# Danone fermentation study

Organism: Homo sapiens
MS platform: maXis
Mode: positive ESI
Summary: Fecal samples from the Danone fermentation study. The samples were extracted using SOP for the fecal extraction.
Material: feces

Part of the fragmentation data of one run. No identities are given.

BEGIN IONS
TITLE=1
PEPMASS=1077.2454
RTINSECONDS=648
99.0789 2
737.4997 3
795.5269 4
853.5817 2
854.5981 2
911.6396 2
912.6146 2
1073.2357 3
1073.7480 4
1074.2605 10
1074.7672 12
1075.2701 5
1075.7164 22
1077.2468 100
END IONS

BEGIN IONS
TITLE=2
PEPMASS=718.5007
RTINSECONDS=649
99.0794 55
117.0892 100
215.1436 46
247.8300 54
267.1739 57
313.1967 63
337.1006 72
389.2473 49
409.2668 77
438.2838 57
447.2873 79
554.3660 48
621.4132 74
679.4524 55
END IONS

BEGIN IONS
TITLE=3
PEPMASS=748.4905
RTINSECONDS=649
615.5647 10
701.4848 7
703.4946 8
725.1430 17
725.4951 87
725.8290 100
726.1584 39
726.2403 8
726.5001 27
744.5090 17
744.8276 12
745.1591 18
745.5099 8
746.8376 8
END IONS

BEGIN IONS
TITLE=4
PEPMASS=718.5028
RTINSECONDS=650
117.0885 100
175.1312 47
247.8296 62
267.1787 54
305.8724 65
389.2512 56
438.2848 89
467.3114 94
496.3267 54
496.8305 52
505.3340 79
525.3525 52
621.4108 54
679.4566 78
END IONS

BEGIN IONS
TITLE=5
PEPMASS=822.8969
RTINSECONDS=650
87.0433 7
99.0795 5
117.0873 6
313.1943 6
795.5312 6
802.8807 7
803.5618 9
818.8967 6
819.8926 8
820.2335 11
820.5663 20
820.9141 13
821.2475 18
822.8981 100
END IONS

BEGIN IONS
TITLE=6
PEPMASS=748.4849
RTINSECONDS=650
99.0812 8
615.5864 8
725.1497 7
725.4917 80
725.8289 100
726.1161 8
726.1667 89
726.4977 29
726.8419 14
744.4971 12
744.8339 15
745.1693 31
745.8467 7
748.4836 14
END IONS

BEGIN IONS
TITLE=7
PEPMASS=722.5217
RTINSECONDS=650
186.1237 100
247.8299 66
325.2160 64
380.2440 72
389.2485 73
409.2672 70
438.2859 82
438.7893 62
447.2881 61
467.3047 68
496.3256 77
563.3734 63
621.4173 69
679.4536 69
END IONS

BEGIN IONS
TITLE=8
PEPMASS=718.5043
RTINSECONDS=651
81.0298 60
99.0801 76
117.0909 95
186.1227 62
247.8300 70
267.1773 70
409.2688 63
438.2869 100
447.2945 76
467.3102 67
496.3271 56
505.3269 67
525.3520 72
621.4138 61
END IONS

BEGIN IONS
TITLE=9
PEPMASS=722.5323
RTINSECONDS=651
99.0790 55
117.0906 62
305.8692 53
363.9106 72
389.2475 51
409.2631 55
438.2862 44
447.2932 86
467.3066 100
467.8115 44
505.3336 75
563.3758 51
621.4196 56
679.4593 58
END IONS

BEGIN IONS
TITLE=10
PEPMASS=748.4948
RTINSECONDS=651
615.5900 5
701.4850 6
724.8024 10
725.4977 92
725.8304 100
726.1666 90
726.5040 26
726.8394 8
744.4944 19
744.8437 24
745.1660 15
745.4809 6
745.8567 6
748.4927 15
END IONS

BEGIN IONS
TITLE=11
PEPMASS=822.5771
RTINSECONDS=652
81.0300 5
380.2464 4
467.3114 8
496.3388 4
505.3323 4
525.3496 4
679.4668 6
818.5969 5
819.6058 4
820.2361 4
820.5805 15
820.9130 12
821.0581 5
822.5690 100
END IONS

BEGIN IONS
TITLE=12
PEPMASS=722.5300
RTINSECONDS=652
99.0806 73
117.0909 70
247.8311 65
305.8707 73
380.2495 56
389.2528 65
438.2936 98
447.2943 100
496.3331 66
496.8325 71
505.3365 86
563.3820 60
621.4175 96
679.4615 89
END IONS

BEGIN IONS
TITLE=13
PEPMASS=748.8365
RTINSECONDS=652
337.1081 5
365.1418 7
615.5818 7
725.2167 5
725.4995 100
725.8345 92
726.1661 68
726.4999 35
726.8297 7
727.1735 6
744.8408 13
745.1671 18
745.5134 11
746.5544 5
END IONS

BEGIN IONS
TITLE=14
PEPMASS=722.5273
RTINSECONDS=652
99.0799 92
117.0902 96
247.8308 52
305.8689 56
389.2506 91
409.2659 84
438.2909 92
447.2936 73
467.3075 65
467.8130 51
505.3358 71
554.3734 53
621.4202 61
679.4611 100
END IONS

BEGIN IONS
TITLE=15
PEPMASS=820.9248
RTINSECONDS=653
87.0439 21
206.1424 21
438.2847 35
468.3158 20
554.3724 35
621.4255 26
641.4319 21
725.8279 35
817.0626 27
818.2197 20
818.5648 24
818.8802 35
819.2433 23
820.9204 100
END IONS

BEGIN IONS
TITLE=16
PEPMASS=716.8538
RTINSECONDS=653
117.0910 89
247.8318 100
267.1767 65
389.2535 90
409.2692 90
409.7701 75
438.2832 95
438.7946 63
447.2976 60
467.3069 64
496.3311 62
525.3516 61
525.8491 64
679.4650 59
END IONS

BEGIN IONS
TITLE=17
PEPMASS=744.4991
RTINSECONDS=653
87.0434 21
99.0793 7
157.1202 7
725.5023 100
725.8356 72
726.1677 69
726.4988 23
726.8341 7
727.1641 6
740.8426 7
741.5026 12
742.5139 18
742.8418 29
744.4995 86
END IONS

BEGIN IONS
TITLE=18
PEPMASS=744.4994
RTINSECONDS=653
197.1120 6
229.1509 7
337.1024 10
725.4979 86
725.8335 83
725.9901 7
726.1696 63
726.4993 24
726.8248 9
741.1872 9
741.5049 8
742.5076 31
742.8454 30
744.5014 100
END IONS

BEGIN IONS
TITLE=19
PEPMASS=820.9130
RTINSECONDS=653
87.0410 45
99.0804 24
117.0904 23
226.9491 23
233.1734 44
438.2845 33
505.3354 33
554.3646 23
726.1512 29
726.5023 25
795.5385 35
818.9288 25
819.2609 22
820.9157 100
END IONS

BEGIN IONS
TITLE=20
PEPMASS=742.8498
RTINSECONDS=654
87.0424 32
117.0914 22
255.1588 24
337.1057 41
466.2989 24
725.4977 100
725.7246 25
725.8350 60
726.1729 41
726.4888 34
740.1650 28
740.8630 29
741.1857 31
742.8490 61
END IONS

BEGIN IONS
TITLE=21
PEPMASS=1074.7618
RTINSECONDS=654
99.0829 26
563.3581 17
621.4146 30
680.4657 16
726.1698 18
737.4976 35
795.5292 23
796.5353 18
853.5893 24
911.6171 16
912.6382 26
969.6583 20
970.6760 15
1074.7739 100
END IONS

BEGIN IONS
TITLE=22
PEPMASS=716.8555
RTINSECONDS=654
99.0799 58
117.0903 100
157.1023 44
215.1440 50
247.8300 64
380.2472 49
438.2917 51
447.2991 69
467.3103 63
467.8098 48
496.3345 52
505.3374 55
525.3547 56
679.4529 58
END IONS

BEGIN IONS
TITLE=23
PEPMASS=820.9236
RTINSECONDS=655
87.0444 33
99.0810 34
117.0913 55
409.2684 35
438.2856 38
447.2928 51
467.8066 36
496.3275 38
554.3743 41
737.4922 36
803.5675 35
815.2482 34
819.2692 44
820.9221 100
END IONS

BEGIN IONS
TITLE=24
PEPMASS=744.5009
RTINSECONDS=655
87.0429 12
258.1649 8
725.4492 9
725.4995 71
725.7744 10
725.8351 76
726.1703 36
726.5017 22
728.8268 6
741.1943 6
742.5184 24
742.8487 24
743.0002 6
744.5023 100
END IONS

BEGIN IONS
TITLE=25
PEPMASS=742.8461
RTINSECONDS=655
87.0450 30
99.0798 13
524.3454 13
533.3326 11
725.4971 100
725.8424 30
726.1771 32
739.0182 10
739.1879 10
739.5172 12
740.1751 19
740.5008 12
741.1944 15
742.8473 32
END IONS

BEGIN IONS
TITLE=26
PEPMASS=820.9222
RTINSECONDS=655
233.1805 16
438.2863 20
447.3127 20
467.3194 18
496.3305 22
496.8297 24
505.3453 22
525.3540 20
583.4048 17
612.4180 16
725.8412 25
816.8603 17
817.2075 23
820.9138 100
END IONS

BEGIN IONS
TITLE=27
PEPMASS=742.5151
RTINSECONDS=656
87.0441 56
226.9533 20
233.1749 38
258.1685 22
365.1440 18
568.3785 19
725.5011 88
725.8442 24
726.4980 23
739.0145 19
739.5109 19
740.1754 24
740.5173 17
742.5064 100
END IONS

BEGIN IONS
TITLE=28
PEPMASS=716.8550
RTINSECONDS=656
81.0305 66
99.0790 59
117.0905 100
175.1333 53
215.1449 50
233.1734 43
267.1781 65
389.2512 61
438.2920 73
447.2957 67
467.3088 87
496.3307 67
563.3745 42
679.4719 48
END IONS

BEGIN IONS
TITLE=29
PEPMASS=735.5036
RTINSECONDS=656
81.0296 14
87.0435 16
101.0686 15
175.1303 13
226.9552 13
247.1579 20
689.4489 15
731.4929 12
731.8420 12
732.0356 13
732.1638 13
733.4950 28
733.5605 21
735.4963 100
END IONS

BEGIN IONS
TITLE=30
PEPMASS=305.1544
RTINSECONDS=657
91.0534 73
107.0690 52
108.9868 82
165.9498 88
222.9774 100
240.0018 67
261.0949 70
303.1482 91
END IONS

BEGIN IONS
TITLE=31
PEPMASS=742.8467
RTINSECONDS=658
87.0432 38
200.1197 23
203.1225 13
291.2130 10
316.2073 11
337.1070 10
372.2462 10
725.4952 72
725.8262 69
726.1743 17
740.1684 17
740.8628 15
741.1744 13
742.8442 100
END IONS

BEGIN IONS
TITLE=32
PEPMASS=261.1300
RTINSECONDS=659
90.9735 100
149.0928 27
204.1023 22
215.0589 40
222.8627 24
231.0285 25
243.1533 29
245.0863 31
END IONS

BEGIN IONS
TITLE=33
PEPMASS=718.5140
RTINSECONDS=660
81.0300 53
99.0800 68
117.0900 94
175.1336 65
267.1795 84
305.8734 85
389.2480 64
409.2621 73
438.2887 85
447.2942 100
467.3095 75
496.3303 76
621.4167 56
679.4660 72
END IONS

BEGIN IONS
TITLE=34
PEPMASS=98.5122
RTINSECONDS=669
77.0017 3
77.9976 8
80.9718 4
84.9473 3
87.0036 100
87.0389 2
87.1223 3
88.0046 7
90.9332 4
90.9473 7
95.0112 4
96.0094 84
97.0101 27
END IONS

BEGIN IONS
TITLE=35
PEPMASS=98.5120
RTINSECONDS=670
77.9968 3
80.9737 8
84.9436 2
86.0054 3
87.0040 100
88.0063 6
88.9546 3
89.0043 4
89.9379 3
90.0464 2
90.9473 13
96.0093 64
97.0091 26
END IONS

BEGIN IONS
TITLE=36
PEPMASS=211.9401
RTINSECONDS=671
84.9590 10
105.0338 50
118.9231 7
125.9859 14
149.0594 94
150.0645 10
162.0136 10
169.9555 8
170.9103 16
175.9214 11
188.9241 46
192.9326 8
193.9313 41
211.9391 100
END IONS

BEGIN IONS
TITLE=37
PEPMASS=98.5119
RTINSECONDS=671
77.9992 3
79.9959 5
86.0070 4
87.0048 100
88.0044 3
88.9719 3
90.9476 11
95.0103 8
96.0089 81
97.0100 22
END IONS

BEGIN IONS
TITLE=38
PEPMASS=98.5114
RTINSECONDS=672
77.9973 3
79.0011 4
86.0076 3
87.0037 100
88.0033 7
88.0869 4
90.9510 3
95.0092 3
96.0100 64
96.9583 3
97.0094 10
END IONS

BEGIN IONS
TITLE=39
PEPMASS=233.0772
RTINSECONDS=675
105.0324 23
113.9631 14
170.9149 22
174.0005 12
186.9317 12
188.9223 24
193.9300 15
199.9810 12
209.9453 21
210.9123 13
211.9427 100
215.0247 35
219.0329 16
233.0800 98
END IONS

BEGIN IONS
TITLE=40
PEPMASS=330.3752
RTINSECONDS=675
105.0348 10
149.0588 100
170.9107 5
215.8997 4
236.8748 4
268.8870 19
282.8863 16
284.9016 5
286.8555 5
286.9029 5
290.8737 4
299.9448 4
317.1548 4
328.8627 4
END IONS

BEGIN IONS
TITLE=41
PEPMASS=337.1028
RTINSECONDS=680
98.9838 3
160.8355 2
244.7442 1
244.8635 1
250.8784 3
268.8936 2
301.8972 1
310.8695 2
312.8353 2
314.8520 2
329.8389 2
330.8469 23
332.8603 2
337.1049 100
END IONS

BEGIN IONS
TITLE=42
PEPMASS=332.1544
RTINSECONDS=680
105.0328 14
149.0592 100
150.0309 2
150.0641 12
151.0668 3
250.8793 6
268.8887 9
286.8935 4
308.8795 3
316.8644 3
END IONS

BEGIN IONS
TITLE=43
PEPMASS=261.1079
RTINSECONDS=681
83.9745 13
148.9735 7
149.0112 8
163.1497 8
172.9501 7
201.9978 9
225.9106 9
226.9438 8
227.9519 9
236.9417 8
249.9117 12
254.8609 8
254.8840 8
261.1109 100
END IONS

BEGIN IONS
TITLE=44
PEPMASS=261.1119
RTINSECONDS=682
125.0963 6
209.1574 5
213.9758 7
214.0263 5
216.9754 6
236.9391 7
237.0692 6
238.8762 6
244.8953 8
249.0491 15
258.9048 9
261.1091 100
END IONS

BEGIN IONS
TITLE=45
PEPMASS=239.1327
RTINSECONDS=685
77.0638 12
81.0778 14
105.0320 48
123.0432 13
133.0842 10
163.0737 100
164.0796 12
170.9163 25
175.9242 22
178.9526 40
188.9265 26
208.2606 13
211.9379 25
233.9221 19
END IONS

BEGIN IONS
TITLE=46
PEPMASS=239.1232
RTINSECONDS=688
105.0355 36
163.0502 15
163.0768 100
170.9136 15
171.9209 10
188.9220 16
191.9231 9
193.9375 9
204.0535 10
211.9405 21
216.9379 16
224.9452 15
232.9321 12
233.9436 10
END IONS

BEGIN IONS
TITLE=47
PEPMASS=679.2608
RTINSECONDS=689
211.1044 18
278.8550 9
308.8374 8
337.1030 56
338.1063 17
364.8953 14
365.1404 100
366.1409 31
473.8228 9
518.9775 10
533.2318 9
555.9799 10
586.6535 9
660.2872 8
END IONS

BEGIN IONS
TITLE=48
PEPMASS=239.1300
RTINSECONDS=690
105.0334 82
132.0575 8
162.9942 8
163.0746 100
164.0770 17
170.9210 9
180.9140 13
188.9205 27
193.9348 11
195.0614 9
197.9329 9
211.9408 9
212.9325 8
216.9189 12
END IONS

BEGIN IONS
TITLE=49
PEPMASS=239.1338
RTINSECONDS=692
99.0811 8
105.0314 44
149.0155 7
160.9400 11
163.0757 100
171.9323 8
178.9521 10
183.0986 8
188.9245 17
193.9305 9
211.9383 31
215.9452 10
221.9355 7
229.9497 7
END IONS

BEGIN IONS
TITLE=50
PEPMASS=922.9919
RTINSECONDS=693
247.9327 27
250.9133 13
321.9279 33
341.9289 16
433.9397 13
453.9479 20
545.9541 15
563.9700 15
565.9620 33
657.9688 12
677.9752 79
678.9661 17
789.9940 100
790.9987 15
END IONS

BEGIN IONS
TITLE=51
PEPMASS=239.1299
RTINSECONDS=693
98.9858 5
105.0335 92
117.0868 13
142.9458 5
143.8455 8
163.0761 100
164.0791 24
170.9071 12
188.9235 27
193.9293 5
195.9263 5
205.9294 11
211.9370 24
233.9214 19
END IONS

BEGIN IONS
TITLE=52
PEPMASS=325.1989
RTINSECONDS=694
109.0024 8
136.0452 9
178.9999 12
182.9112 8
188.9916 9
192.9579 9
215.0186 7
236.8806 7
264.8992 9
267.1481 7
277.1486 11
289.8676 9
323.1538 10
325.2003 100
END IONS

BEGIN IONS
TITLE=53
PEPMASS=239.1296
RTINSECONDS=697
105.0341 25
117.0915 11
123.0444 4
153.9152 5
154.9404 4
163.0379 4
163.0750 100
170.9149 6
178.9553 6
188.9244 15
211.9477 14
215.9318 6
232.9439 5
233.9096 7
END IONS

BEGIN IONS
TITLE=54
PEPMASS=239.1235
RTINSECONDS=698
105.0335 83
106.0384 15
160.9239 20
163.0755 100
164.0787 22
169.9064 10
170.9122 18
197.8980 10
206.9315 8
209.9512 8
211.9424 18
215.9362 15
216.9062 14
233.9262 30
END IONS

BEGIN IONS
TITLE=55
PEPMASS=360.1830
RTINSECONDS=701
95.0870 5
105.0337 11
163.0749 100
164.0799 12
234.9028 6
257.9800 6
295.3691 3
295.8712 5
314.8707 6
325.8438 3
326.3732 5
333.8603 3
338.8036 5
338.9619 4
END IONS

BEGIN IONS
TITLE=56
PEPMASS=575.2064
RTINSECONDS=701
105.0296 7
181.0909 6
254.0537 6
260.9625 6
261.1065 18
314.8801 7
337.1059 100
338.1056 10
365.1347 35
366.1454 5
374.7842 6
382.8579 6
425.8452 6
552.5334 9
END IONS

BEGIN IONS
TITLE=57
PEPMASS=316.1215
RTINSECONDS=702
105.0337 12
149.0597 100
150.0622 13
END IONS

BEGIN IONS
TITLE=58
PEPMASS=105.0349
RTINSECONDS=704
95.0441 12
105.0339 100
END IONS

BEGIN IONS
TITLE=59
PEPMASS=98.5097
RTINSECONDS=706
77.9950 9
86.0030 10
87.0043 100
95.0116 9
96.0090 48
END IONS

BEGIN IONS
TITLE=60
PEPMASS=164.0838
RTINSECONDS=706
83.0564 10
95.0475 14
101.9333 15
105.0339 100
106.0380 19
107.0568 13
124.0896 9
127.8488 15
139.9678 10
145.0638 18
145.9305 14
146.9598 13
161.9814 16
164.0869 39
END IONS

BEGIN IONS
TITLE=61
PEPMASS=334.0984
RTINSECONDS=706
105.0351 6
149.0599 100
150.0616 15
330.8401 3
END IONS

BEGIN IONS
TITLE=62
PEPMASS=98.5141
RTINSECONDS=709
85.1353 15
87.0044 89
95.5124 30
96.0087 80
96.5094 33
98.5123 100
END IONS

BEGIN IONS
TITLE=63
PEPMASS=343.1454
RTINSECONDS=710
105.0331 27
149.0564 3
155.0157 3
163.0755 100
164.0773 14
197.0249 2
293.3419 2
END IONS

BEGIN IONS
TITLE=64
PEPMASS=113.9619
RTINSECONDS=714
90.9474 99
99.0090 13
100.9420 15
104.0148 11
108.9627 18
113.9641 100
END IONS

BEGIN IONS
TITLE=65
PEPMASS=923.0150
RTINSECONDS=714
247.9321 11
250.9128 8
319.9354 10
321.9268 17
341.9346 9
433.9424 9
453.9521 18
545.9559 8
565.9685 21
677.9767 42
678.9552 12
789.9898 69
790.9940 12
923.0127 100
END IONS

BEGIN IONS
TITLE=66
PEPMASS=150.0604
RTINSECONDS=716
95.0503 7
105.0336 100
105.9638 4
106.0360 9
115.0700 4
122.0154 3
126.9676 4
128.0202 3
132.0004 4
133.0610 6
138.0350 4
140.9540 3
150.0621 59
END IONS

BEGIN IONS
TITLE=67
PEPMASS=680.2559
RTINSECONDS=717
105.0323 3
175.0836 5
324.2859 4
337.1050 39
338.1129 5
361.9678 3
365.1369 100
366.1387 34
367.1449 4
404.8210 3
458.0703 3
535.6455 3
562.6918 3
586.7153 3
END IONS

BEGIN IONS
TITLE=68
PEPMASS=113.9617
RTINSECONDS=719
90.0010 7
90.9467 66
99.0059 8
100.9407 21
103.0079 10
108.9556 25
113.9624 100
END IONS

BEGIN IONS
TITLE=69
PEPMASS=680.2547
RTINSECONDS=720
105.0295 3
149.0607 7
336.9342 4
337.1031 39
338.1094 4
339.1116 5
365.1347 100
366.1443 10
367.1422 4
404.8225 4
467.0200 3
484.7870 3
522.9459 3
535.2265 3
END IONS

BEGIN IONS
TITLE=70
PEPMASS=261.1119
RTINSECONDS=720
124.8925 6
149.0632 10
172.9507 7
183.1774 4
198.9467 5
211.9184 9
217.9305 6
219.9286 4
239.0489 5
247.8992 6
261.1095 100
END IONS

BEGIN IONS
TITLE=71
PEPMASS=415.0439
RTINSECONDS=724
106.0381 6
149.0605 100
204.0530 7
212.9843 16
232.9735 8
256.9878 8
283.0022 7
283.0388 9
288.8267 7
313.0606 7
354.3121 8
372.3644 7
375.3386 6
389.8531 7
END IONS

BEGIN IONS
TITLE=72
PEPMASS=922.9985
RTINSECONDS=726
245.9399 6
247.9337 16
248.9188 7
319.9318 9
321.9286 15
433.9435 7
453.9520 13
454.9428 6
565.9641 23
677.9775 33
679.0001 7
789.9878 51
790.9907 10
923.0112 100
END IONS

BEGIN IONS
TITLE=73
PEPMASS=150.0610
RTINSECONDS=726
77.0397 3
81.0740 6
104.0468 4
104.9799 4
105.0111 7
105.0329 100
106.0372 4
122.0233 3
132.0055 7
132.0861 3
138.0446 7
150.0621 26
END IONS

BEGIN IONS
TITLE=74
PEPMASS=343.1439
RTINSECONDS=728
105.0321 19
106.0389 4
146.0632 2
149.0636 3
163.0757 100
164.0783 12
208.0134 2
259.1281 3
268.1127 3
283.0236 3
297.3541 2
299.8768 3
341.2584 2
END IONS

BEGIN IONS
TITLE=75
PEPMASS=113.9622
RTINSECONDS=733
90.9475 66
100.9434 8
108.9561 5
113.9638 100
END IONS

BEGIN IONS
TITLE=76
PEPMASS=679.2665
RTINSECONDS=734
149.0633 3
236.8599 3
337.1069 51
339.1181 3
365.0758 4
365.1348 100
366.1396 35
367.1451 3
425.7178 3
436.2762 3
454.3751 3
530.4899 4
591.5899 3
658.7389 4
END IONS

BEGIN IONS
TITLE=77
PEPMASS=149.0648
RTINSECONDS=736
84.9573 3
87.0457 2
105.0334 100
106.0372 3
106.9667 2
129.9320 3
131.9432 2
131.9984 2
136.9909 3
146.0459 3
END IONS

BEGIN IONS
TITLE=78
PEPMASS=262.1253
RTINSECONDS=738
76.9955 71
95.0545 100
124.9893 66
133.1003 97
166.1236 71
179.8736 80
198.9665 97
207.0523 77
212.9819 54
224.9886 63
240.9535 69
END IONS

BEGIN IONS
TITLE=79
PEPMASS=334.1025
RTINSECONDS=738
105.0314 7
149.0597 100
150.0616 11
293.2621 2
313.1697 2
END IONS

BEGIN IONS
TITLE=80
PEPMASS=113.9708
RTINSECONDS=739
89.0051 15
90.9475 100
100.9434 44
108.0112 12
108.9571 33
END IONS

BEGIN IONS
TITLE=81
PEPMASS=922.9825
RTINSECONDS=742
229.9201 10
247.9311 25
250.9121 10
319.9406 10
321.9298 22
433.9472 13
453.9465 14
563.9738 14
565.9653 33
566.9643 10
657.9689 14
677.9789 65
789.9904 100
791.0035 17
END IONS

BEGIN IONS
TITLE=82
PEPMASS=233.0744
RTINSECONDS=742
104.0059 3
105.0380 11
106.0465 2
146.9975 2
157.0515 3
194.9926 4
201.9252 3
204.9742 2
209.0650 6
211.9418 3
212.9454 3
215.0228 3
221.0788 4
233.0778 100
END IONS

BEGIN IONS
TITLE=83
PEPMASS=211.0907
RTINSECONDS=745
95.0463 3
100.9432 3
105.0323 40
108.9146 4
133.0248 3
134.0910 3
144.9586 3
149.0268 5
149.0585 100
150.0384 3
150.0639 15
176.9762 4
189.0584 3
191.9138 3
END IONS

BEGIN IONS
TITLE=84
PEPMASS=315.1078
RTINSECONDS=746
105.0333 11
149.0596 100
150.0629 12
END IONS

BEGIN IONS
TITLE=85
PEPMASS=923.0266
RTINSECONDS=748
245.9384 17
247.9340 22
250.9118 12
319.9370 14
321.9324 22
451.9506 16
453.9525 10
454.9316 12
545.9558 15
565.9634 34
677.9755 78
678.9730 17
789.9941 100
790.9864 13
END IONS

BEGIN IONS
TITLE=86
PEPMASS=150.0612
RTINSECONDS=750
86.9473 9
105.0342 100
106.0342 6
134.0539 7
150.0619 87
END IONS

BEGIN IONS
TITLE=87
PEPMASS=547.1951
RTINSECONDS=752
137.0972 3
233.0772 21
251.8965 3
252.0168 3
291.1558 3
310.8098 3
328.8139 3
334.0879 3
337.1063 100
338.1100 20
339.1187 4
403.8171 4
417.9310 4
454.4523 3
END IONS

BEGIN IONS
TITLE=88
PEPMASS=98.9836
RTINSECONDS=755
80.9753 6
87.0050 18
96.0130 23
98.9824 100
END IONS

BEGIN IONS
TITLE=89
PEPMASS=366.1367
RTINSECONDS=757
97.0283 7
105.0318 9
149.0611 7
243.1037 7
249.0909 9
266.9330 10
281.9568 8
284.0208 9
306.9468 8
319.1598 13
330.8901 7
339.2132 7
350.0016 11
366.1397 100
END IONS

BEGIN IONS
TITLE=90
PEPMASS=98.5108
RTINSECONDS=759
86.0107 18
87.0045 100
90.9498 15
96.0083 66
END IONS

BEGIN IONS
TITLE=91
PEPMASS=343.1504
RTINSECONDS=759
74.9498 4
97.1019 3
105.0335 27
149.0580 3
163.0753 100
164.0762 14
165.0793 4
169.9859 2
207.0241 3
256.0854 3
283.0261 3
295.3594 2
296.1031 2
300.3734 2
END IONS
